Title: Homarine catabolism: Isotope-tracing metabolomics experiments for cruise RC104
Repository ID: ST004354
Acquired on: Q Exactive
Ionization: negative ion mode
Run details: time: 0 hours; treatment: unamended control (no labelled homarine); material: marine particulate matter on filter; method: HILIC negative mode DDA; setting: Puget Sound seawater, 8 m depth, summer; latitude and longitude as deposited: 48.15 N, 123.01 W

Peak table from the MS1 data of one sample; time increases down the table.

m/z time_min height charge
61.0023 3.41 1.6e4 -
212.2386 3.41 1.2e4 -
127.0499 3.41 1.1e4 -
143.0338 3.44 2.2e4 -
212.0169 3.46 3.6e4 -
198.0778 3.46 1.8e4 -
182.9304 3.46 1.4e4 -
112.9843 3.46 1.3e4 -
114.9004 3.46 1.2e4 -
277.1441 3.46 1.2e4 -
145.9695 3.49 1.2e4 -
109.0281 3.49 1.1e4 -
148.1120 3.50 4.9e4 -
173.0445 3.50 2.4e4 -
211.2766 3.50 2.1e4 -
145.9824 3.50 1.4e4 -
233.0660 3.55 8.2e4 -
61.0169 3.55 6.4e4 -
135.0346 3.55 1.3e4 -
61.0361 3.59 4.1e4 -
136.9901 3.59 2.8e4 -
133.0506 3.59 2.8e4 -
144.0555 3.59 2.1e4 -
211.7862 3.59 1.4e4 -
119.0601 3.59 1.4e4 -
157.0105 3.61 1.6e4 -
160.0141 3.61 1.4e4 -
215.0551 3.66 1.7e4 -
150.9212 3.66 1.3e4 -
148.9232 3.66 1.1e4 -
170.9958 3.66 1.1e4 -
121.0282 3.68 3.1e4 -
61.0255 3.68 1.9e4 -
145.0131 3.68 1.4e4 -
61.0168 3.71 7.6e4 -
250.0362 3.71 1.7e4 -
103.9976 3.71 1.4e4 -
65.9972 3.72 2.4e4 -
101.0343 3.72 1.7e4 -
113.0343 3.72 1.5e4 -
211.0663 3.72 1.3e4 -
73.0281 3.75 3.4e4 -
93.0444 3.75 2.7e4 -
171.0665 3.75 2.6e4 -
157.0859 3.75 1.5e4 -
146.0348 3.75 1.5e4 -
141.0002 3.77 6.5e4 -
61.0142 3.77 1.8e4 -
156.9420 3.80 1.7e4 -
128.0340 3.80 1.2e4 -
222.1573 3.82 1.5e4 -
121.0282 3.89 3.0e4 -
187.1078 3.89 1.7e4 -
265.1570 3.91 1.7e4 -
61.0032 3.91 1.4e4 -
143.0702 3.93 2.7e4 -
350.8697 3.96 1.4e4 -
120.0554 3.98 8.0e4 -
221.1538 3.98 6.6e4 -
121.0507 3.98 6.0e4 -
136.0504 3.98 5.8e4 -
133.0506 3.98 5.3e4 -
122.0347 3.98 5.3e4 -
118.0397 3.98 5.1e4 -
163.0614 3.98 4.7e4 -
68.0129 3.98 4.5e4 -
107.0237 3.98 4.3e4 -
138.0661 3.98 4.2e4 -
95.0237 3.98 4.2e4 -
159.0665 3.98 3.6e4 -
147.0664 3.98 3.6e4 -
212.1303 3.98 3.5e4 -
76.9867 3.98 3.1e4 -
108.0554 3.98 2.8e4 -
162.0662 3.98 2.8e4 -
93.0081 3.98 2.6e4 -
173.0822 3.98 2.4e4 -
66.0084 3.98 2.3e4 -
107.0367 3.98 2.2e4 -
108.0190 3.98 2.2e4 -
189.0773 3.98 1.8e4 -
135.0664 3.98 1.6e4 -
116.0241 3.98 1.6e4 -
119.0238 3.98 1.4e4 -
76.9900 3.98 1.4e4 -
89.0131 3.98 1.2e4 -
82.0284 4.00 8.0e4 -
65.0132 4.00 7.0e4 -
157.0508 4.00 3.0e4 -
61.0075 4.00 1.1e4 -
110.0346 4.02 5.0e4 -
131.0350 4.02 4.7e4 -
211.2787 4.02 4.5e4 -
124.0504 4.02 4.0e4 -
212.0172 4.02 3.8e4 -
96.0553 4.02 3.0e4 -
125.0344 4.02 1.9e4 -
474.2851 4.02 1.5e4 -
77.9682 4.02 1.5e4 -
61.0138 4.02 1.2e4 -
